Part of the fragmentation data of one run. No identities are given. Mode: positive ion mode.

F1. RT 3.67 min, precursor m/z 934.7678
219.132 = 999 / 213.087 = 840 / 454.229 = 550 / 326.169 = 440 / 528.191 = 424 / 205.117 = 393 / 185.099 = 365 / 318.201 = 360 / 298.176 = 327 / 327.177 = 325 / 656.249 = 316 / 129.098 = 307 / 173.124 = 296 / 832.662 = 270 / 413.169 = 256 / 766.317 = 252 / 459.192 = 243 / 891.711 = 243 / 687.952 = 236 / 867.871 = 234 / 266.158 = 228 / 187.108 = 225 / 568.282 = 225 / 231.096 = 223 / 837.403 = 221 / 843.879 = 221 / 792.769 = 219 / 304.185 = 217

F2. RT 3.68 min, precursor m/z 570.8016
129.102 = 999 / 244.128 = 416 / 213.087 = 392 / 130.092 = 379 / 209.087 = 353 / 240.132 = 324 / 226.116 = 279 / 110.067 = 268 / 171.074 = 244 / 187.102 = 242 / 147.112 = 239 / 197.166 = 237 / 185.093 = 233 / 369.202 = 231 / 544.210 = 222 / 208.109 = 202 / 222.128 = 185 / 514.788 = 181 / 418.925 = 178 / 321.165 = 176 / 160.111 = 174 / 415.160 = 174 / 342.182 = 172 / 407.895 = 172 / 417.981 = 170 / 184.101 = 165 / 201.088 = 165 / 404.401 = 163

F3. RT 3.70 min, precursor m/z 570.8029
129.100 = 999 / 244.127 = 226 / 213.088 = 196 / 120.078 = 183 / 240.129 = 180 / 209.093 = 175 / 147.111 = 158 / 226.117 = 151 / 372.172 = 145 / 366.248 = 134 / 185.092 = 122 / 314.165 = 118 / 247.076 = 117 / 201.126 = 113 / 258.200 = 113 / 452.217 = 111 / 130.103 = 109 / 354.172 = 109 / 344.132 = 106 / 492.228 = 106 / 457.308 = 105 / 294.174 = 96 / 325.927 = 95 / 535.286 = 94 / 544.056 = 93 / 341.176 = 92 / 252.185 = 90 / 361.703 = 90

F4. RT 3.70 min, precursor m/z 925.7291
205.117 = 999 / 528.194 = 322 / 159.112 = 283 / 727.288 = 279 / 735.812 = 260 / 413.163 = 232 / 213.090 = 223 / 387.147 = 219 / 545.220 = 213 / 826.357 = 211 / 657.262 = 204 / 284.123 = 197 / 304.183 = 196 / 913.388 = 196 / 808.839 = 193 / 620.253 = 191 / 670.770 = 183 / 745.308 = 181 / 259.091 = 174 / 341.144 = 173 / 206.121 = 171 / 735.289 = 171 / 244.092 = 170 / 855.341 = 166 / 188.105 = 163 / 226.120 = 163 / 413.125 = 161 / 414.172 = 161

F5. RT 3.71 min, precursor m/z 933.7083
205.117 = 999 / 528.211 = 599 / 326.175 = 555 / 213.087 = 540 / 185.090 = 511 / 159.113 = 439 / 187.106 = 360 / 219.133 = 289 / 343.200 = 238 / 213.122 = 232 / 344.153 = 218 / 529.187 = 210 / 244.094 = 209 / 413.155 = 203 / 132.100 = 196 / 836.976 = 196 / 200.111 = 188 / 656.259 = 187 / 728.280 = 183 / 765.951 = 183 / 315.121 = 181 / 324.121 = 181 / 588.230 = 181 / 655.295 = 181 / 216.098 = 179 / 671.285 = 179 / 820.353 = 179 / 671.329 = 177

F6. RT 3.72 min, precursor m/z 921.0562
205.117 = 999 / 784.335 = 326 / 213.085 = 278 / 670.789 = 255 / 159.113 = 221 / 187.105 = 203 / 227.065 = 201 / 735.310 = 201 / 360.141 = 198 / 454.226 = 186 / 531.201 = 181 / 259.126 = 179 / 216.103 = 176 / 240.100 = 173 / 284.124 = 173 / 670.325 = 156 / 642.261 = 155 / 259.094 = 152 / 231.094 = 150 / 258.105 = 148 / 315.132 = 147 / 625.222 = 147 / 735.792 = 145 / 869.335 = 142 / 198.082 = 141 / 812.336 = 141 / 800.348 = 139 / 409.144 = 138

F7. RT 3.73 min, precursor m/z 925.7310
205.118 = 999 / 187.107 = 250 / 185.090 = 244 / 727.294 = 242 / 326.167 = 228 / 454.227 = 219 / 159.111 = 201 / 528.195 = 200 / 284.124 = 181 / 921.999 = 173 / 213.085 = 171 / 670.756 = 166 / 826.355 = 164 / 656.255 = 155 / 482.173 = 151 / 240.095 = 147 / 226.079 = 144 / 231.107 = 138 / 244.097 = 128 / 640.240 = 125 / 809.339 = 125 / 523.244 = 117 / 101.068 = 116 / 899.862 = 116 / 369.144 = 115 / 298.169 = 114 / 682.257 = 114 / 444.164 = 112

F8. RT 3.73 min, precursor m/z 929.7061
205.119 = 999 / 213.087 = 562 / 185.090 = 448 / 187.108 = 297 / 326.172 = 251 / 196.062 = 217 / 375.216 = 189 / 830.653 = 175 / 545.225 = 172 / 891.737 = 166 / 828.645 = 162 / 727.278 = 158 / 284.125 = 156 / 216.095 = 154 / 243.105 = 149 / 680.283 = 149 / 183.148 = 148 / 241.087 = 148 / 413.160 = 147 / 101.068 = 141 / 286.169 = 141 / 454.231 = 141 / 541.233 = 140 / 801.312 = 138 / 308.165 = 137 / 428.170 = 137 / 524.237 = 134 / 921.863 = 130

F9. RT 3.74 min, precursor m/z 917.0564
205.117 = 999 / 454.223 = 368 / 800.337 = 353 / 735.305 = 274 / 259.089 = 270 / 326.171 = 268 / 444.165 = 253 / 620.254 = 235 / 187.104 = 227 / 311.131 = 225 / 480.186 = 221 / 502.177 = 221 / 216.101 = 217 / 316.118 = 206 / 284.127 = 200 / 315.138 = 190 / 622.047 = 190 / 679.782 = 190 / 159.110 = 188 / 442.150 = 188 / 554.256 = 188 / 662.266 = 188 / 299.135 = 186 / 784.359 = 186 / 669.312 = 180 / 355.130 = 178 / 484.169 = 178 / 670.758 = 176

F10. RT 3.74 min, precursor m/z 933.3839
205.119 = 999 / 213.088 = 717 / 454.228 = 470 / 206.121 = 353 / 326.168 = 311 / 185.092 = 307 / 832.343 = 257 / 880.878 = 234 / 118.087 = 224 / 329.132 = 213 / 866.856 = 209 / 528.183 = 203 / 242.150 = 194 / 568.274 = 188 / 826.391 = 186 / 756.002 = 184 / 244.112 = 182 / 413.159 = 182 / 399.149 = 175 / 356.198 = 171 / 327.129 = 167 / 159.113 = 165 / 717.293 = 165 / 101.068 = 163 / 304.186 = 163 / 884.682 = 161 / 187.106 = 159 / 339.196 = 159

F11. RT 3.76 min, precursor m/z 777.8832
316.112 = 999 / 227.067 = 686 / 387.150 = 456 / 288.118 = 344 / 245.076 = 337 / 143.118 = 229 / 187.072 = 223 / 244.088 = 178 / 258.107 = 167 / 189.089 = 158 / 129.100 = 143 / 133.058 = 143 / 298.105 = 118 / 262.099 = 115 / 317.120 = 108 / 229.118 = 107 / 252.102 = 106 / 502.178 = 100 / 199.071 = 100 / 157.086 = 95 / 159.076 = 93 / 270.104 = 93 / 190.090 = 91 / 289.117 = 89 / 203.070 = 88 / 286.103 = 88 / 259.096 = 87 / 171.113 = 86

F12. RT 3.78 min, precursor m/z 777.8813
316.113 = 999 / 227.067 = 542 / 387.150 = 291 / 245.079 = 280 / 133.061 = 248 / 189.089 = 239 / 288.122 = 235 / 317.118 = 200 / 244.092 = 195 / 187.068 = 193 / 129.101 = 184 / 143.116 = 150 / 215.105 = 143 / 201.085 = 137 / 258.108 = 132 / 144.064 = 128 / 199.071 = 128 / 187.109 = 115 / 217.079 = 114 / 159.074 = 106 / 298.100 = 101 / 215.131 = 100 / 246.076 = 96 / 228.068 = 90 / 171.112 = 89 / 386.232 = 89 / 286.142 = 85 / 262.100 = 84

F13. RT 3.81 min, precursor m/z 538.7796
129.102 = 999 / 244.129 = 587 / 344.128 = 307 / 226.115 = 256 / 240.134 = 247 / 147.112 = 213 / 213.086 = 193 / 102.056 = 191 / 374.169 = 156 / 130.089 = 149 / 129.063 = 148 / 104.055 = 143 / 130.104 = 142 / 247.074 = 136 / 185.095 = 134 / 523.261 = 134 / 337.147 = 132 / 329.221 = 131 / 456.209 = 131 / 225.129 = 130 / 250.115 = 130 / 374.214 = 128 / 268.124 = 126 / 130.047 = 125 / 391.194 = 125 / 227.070 = 123 / 252.131 = 117 / 355.160 = 116

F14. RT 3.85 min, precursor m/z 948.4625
316.113 = 999 / 387.148 = 781 / 227.066 = 426 / 486.217 = 370 / 948.471 = 286 / 286.097 = 245 / 219.133 = 241 / 245.077 = 239 / 369.144 = 220 / 258.105 = 217 / 129.101 = 212 / 302.154 = 209 / 317.114 = 209 / 944.449 = 199 / 301.148 = 193 / 389.164 = 170 / 815.385 = 157 / 133.063 = 152 / 298.105 = 149 / 700.336 = 149 / 454.219 = 148 / 169.099 = 146 / 189.085 = 146 / 860.464 = 145 / 288.114 = 144 / 789.439 = 139 / 606.010 = 136 / 359.154 = 133

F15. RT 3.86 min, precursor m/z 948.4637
316.113 = 999 / 387.152 = 599 / 227.064 = 474 / 317.117 = 235 / 245.074 = 211 / 288.117 = 196 / 129.101 = 181 / 258.106 = 177 / 948.469 = 175 / 301.151 = 173 / 388.154 = 140 / 187.073 = 139 / 219.136 = 127 / 369.142 = 124 / 341.144 = 119 / 486.224 = 117 / 571.257 = 102 / 183.151 = 96 / 298.140 = 96 / 302.153 = 94 / 484.176 = 91 / 169.096 = 89 / 289.124 = 87 / 700.335 = 82 / 848.468 = 82 / 205.119 = 78 / 286.104 = 76 / 389.158 = 75

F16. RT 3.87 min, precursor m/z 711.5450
129.101 = 999 / 213.086 = 272 / 226.118 = 254 / 240.132 = 243 / 244.129 = 207 / 185.093 = 166 / 102.055 = 160 / 344.124 = 155 / 106.046 = 129 / 313.187 = 124 / 243.133 = 118 / 369.192 = 115 / 217.081 = 112 / 327.168 = 107 / 211.143 = 105 / 587.246 = 101 / 219.136 = 99 / 195.079 = 97 / 132.102 = 89 / 157.098 = 88 / 341.187 = 88 / 130.104 = 87 / 274.100 = 87 / 214.087 = 86 / 183.075 = 85 / 222.120 = 85 / 268.160 = 84 / 258.107 = 83

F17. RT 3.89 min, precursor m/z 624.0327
622.029 = 999 / 540.006 = 140 / 558.017 = 55 / 477.989 = 52 / 455.986 = 41 / 393.968 = 40 / 475.991 = 35 / 624.031 = 30 / 129.101 = 27 / 541.008 = 27 / 415.974 = 23 / 413.975 = 19 / 331.954 = 18 / 373.971 = 13 / 213.085 = 13 / 309.951 = 11 / 289.945 = 11 / 290.927 = 10

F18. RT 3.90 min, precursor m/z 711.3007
129.102 = 999 / 226.119 = 389 / 185.093 = 337 / 213.086 = 302 / 244.129 = 235 / 216.135 = 219 / 195.117 = 206 / 215.139 = 193 / 543.275 = 188 / 240.132 = 180 / 130.106 = 179 / 195.078 = 176 / 258.147 = 171 / 155.080 = 168 / 106.050 = 165 / 442.228 = 164 / 183.149 = 163 / 585.247 = 161 / 415.166 = 156 / 187.139 = 152 / 313.185 = 149 / 219.128 = 145 / 373.175 = 145 / 102.054 = 135 / 653.375 = 131 / 306.174 = 123 / 655.747 = 123 / 525.245 = 118

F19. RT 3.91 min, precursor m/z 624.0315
622.029 = 999 / 540.006 = 110 / 477.988 = 51 / 558.018 = 39 / 393.969 = 33 / 475.995 = 30 / 455.987 = 27 / 624.032 = 26 / 415.974 = 22 / 541.007 = 20 / 413.978 = 18 / 129.101 = 17 / 351.959 = 15 / 331.953 = 13 / 333.946 = 13 / 289.943 = 13 / 478.989 = 12 / 457.984 = 11 / 373.963 = 10

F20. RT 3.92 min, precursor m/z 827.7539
129.101 = 999 / 213.086 = 305 / 226.118 = 272 / 130.103 = 256 / 313.187 = 194 / 215.140 = 151 / 201.088 = 150 / 243.136 = 150 / 387.157 = 149 / 240.137 = 146 / 785.406 = 143 / 244.128 = 140 / 722.038 = 139 / 187.071 = 131 / 368.197 = 128 / 101.074 = 127 / 185.092 = 126 / 200.108 = 126 / 210.085 = 124 / 373.173 = 124 / 514.262 = 117 / 497.225 = 116 / 788.312 = 116 / 102.051 = 115 / 157.100 = 115 / 208.112 = 114 / 793.904 = 114 / 187.142 = 111

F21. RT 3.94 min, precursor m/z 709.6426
129.102 = 999 / 226.116 = 352 / 213.086 = 300 / 244.127 = 250 / 216.135 = 207 / 656.349 = 174 / 106.047 = 172 / 585.253 = 171 / 187.072 = 164 / 293.116 = 153 / 102.053 = 151 / 240.104 = 147 / 354.172 = 145 / 240.135 = 142 / 525.266 = 142 / 650.363 = 142 / 295.176 = 140 / 209.091 = 140 / 167.120 = 139 / 543.276 = 133 / 258.147 = 132 / 313.187 = 132 / 327.160 = 125 / 587.834 = 125 / 199.066 = 123 / 245.128 = 120 / 257.122 = 120 / 442.221 = 120

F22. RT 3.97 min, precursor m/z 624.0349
622.029 = 999 / 540.007 = 112 / 477.990 = 50 / 558.017 = 46 / 393.971 = 32 / 541.007 = 28 / 475.994 = 26 / 413.976 = 22 / 624.030 = 19 / 415.973 = 18 / 455.987 = 16 / 353.955 = 13 / 331.951 = 13 / 351.961 = 12 / 129.101 = 10

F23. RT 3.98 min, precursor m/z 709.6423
129.102 = 999 / 102.053 = 596 / 195.113 = 488 / 217.082 = 484 / 240.134 = 478 / 213.087 = 319 / 244.127 = 317 / 106.048 = 303 / 308.155 = 285 / 199.068 = 277 / 216.139 = 250 / 201.088 = 238 / 584.244 = 232 / 185.088 = 224 / 442.232 = 224 / 157.102 = 214 / 197.126 = 214 / 212.103 = 212 / 544.210 = 212 / 525.273 = 202 / 183.149 = 200 / 227.064 = 200 / 585.293 = 200 / 227.125 = 198 / 540.294 = 198 / 372.185 = 196 / 331.160 = 194 / 444.243 = 194

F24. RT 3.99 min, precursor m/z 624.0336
622.029 = 999 / 540.007 = 135 / 477.987 = 55 / 393.969 = 54 / 558.015 = 42 / 455.987 = 36 / 475.991 = 30 / 624.032 = 26 / 541.008 = 24 / 413.976 = 24 / 351.960 = 22 / 415.970 = 20 / 289.947 = 18 / 331.951 = 15 / 129.101 = 14 / 269.935 = 13 / 353.957 = 11 / 457.986 = 11

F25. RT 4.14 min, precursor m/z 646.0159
644.008 = 999 / 622.042 = 160 / 348.209 = 150 / 418.237 = 145 / 425.146 = 145 / 331.165 = 141 / 383.857 = 141 / 351.130 = 139 / 518.570 = 137 / 571.224 = 137 / 495.984 = 134 / 538.514 = 134 / 215.138 = 130 / 494.297 = 128 / 390.908 = 126 / 412.902 = 126 / 566.524 = 122 / 575.790 = 122 / 136.077 = 120 / 359.409 = 120 / 178.138 = 119 / 528.447 = 117 / 97.032 = 115 / 350.970 = 115 / 519.917 = 115 / 531.939 = 115 / 576.951 = 115 / 601.996 = 115

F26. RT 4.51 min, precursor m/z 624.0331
622.028 = 999 / 540.004 = 124 / 477.989 = 53 / 558.017 = 43 / 475.994 = 36 / 455.989 = 32 / 413.980 = 27 / 624.035 = 26 / 415.970 = 21 / 393.971 = 21 / 541.008 = 16 / 351.960 = 14 / 353.953 = 14 / 287.946 = 11 / 125.991 = 10

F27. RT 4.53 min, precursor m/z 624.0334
622.029 = 999 / 540.005 = 124 / 477.989 = 51 / 558.015 = 40 / 393.971 = 39 / 455.988 = 34 / 624.033 = 29 / 475.992 = 26 / 413.974 = 22 / 541.008 = 22 / 415.972 = 16 / 125.991 = 12 / 269.940 = 12 / 395.962 = 12 / 331.956 = 11 / 289.941 = 11

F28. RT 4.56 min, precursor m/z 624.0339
622.029 = 999 / 540.004 = 124 / 558.017 = 52 / 477.988 = 49 / 393.970 = 39 / 475.990 = 34 / 624.036 = 27 / 541.004 = 24 / 455.987 = 21 / 331.955 = 20 / 415.973 = 18 / 413.977 = 16 / 457.978 = 15 / 289.942 = 13 / 269.937 = 12 / 395.967 = 11 / 274.933 = 10 / 248.980 = 10

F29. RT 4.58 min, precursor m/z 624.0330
622.029 = 999 / 540.005 = 135 / 477.990 = 45 / 393.970 = 43 / 558.016 = 41 / 624.032 = 41 / 455.987 = 33 / 475.995 = 26 / 541.006 = 23 / 415.972 = 17 / 413.977 = 16 / 331.956 = 15 / 351.960 = 14 / 559.020 = 12 / 373.967 = 11

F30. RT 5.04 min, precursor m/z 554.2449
554.244 = 999 / 536.232 = 495 / 518.227 = 279 / 537.237 = 242 / 519.226 = 194 / 458.547 = 72 / 538.239 = 71 / 500.223 = 68 / 538.405 = 66 / 451.031 = 64 / 454.122 = 57 / 129.099 = 57 / 365.711 = 57 / 392.977 = 57 / 507.140 = 57 / 281.338 = 56 / 404.681 = 55 / 167.077 = 53 / 198.085 = 53 / 124.083 = 53 / 364.084 = 53 / 385.192 = 52 / 390.381 = 51 / 413.100 = 51 / 477.739 = 51 / 372.855 = 50 / 405.483 = 50 / 461.074 = 50

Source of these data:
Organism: Mus musculus
Instrument: maXis
Preparation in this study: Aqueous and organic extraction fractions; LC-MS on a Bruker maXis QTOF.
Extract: aqueous
Title: Mouse dataset
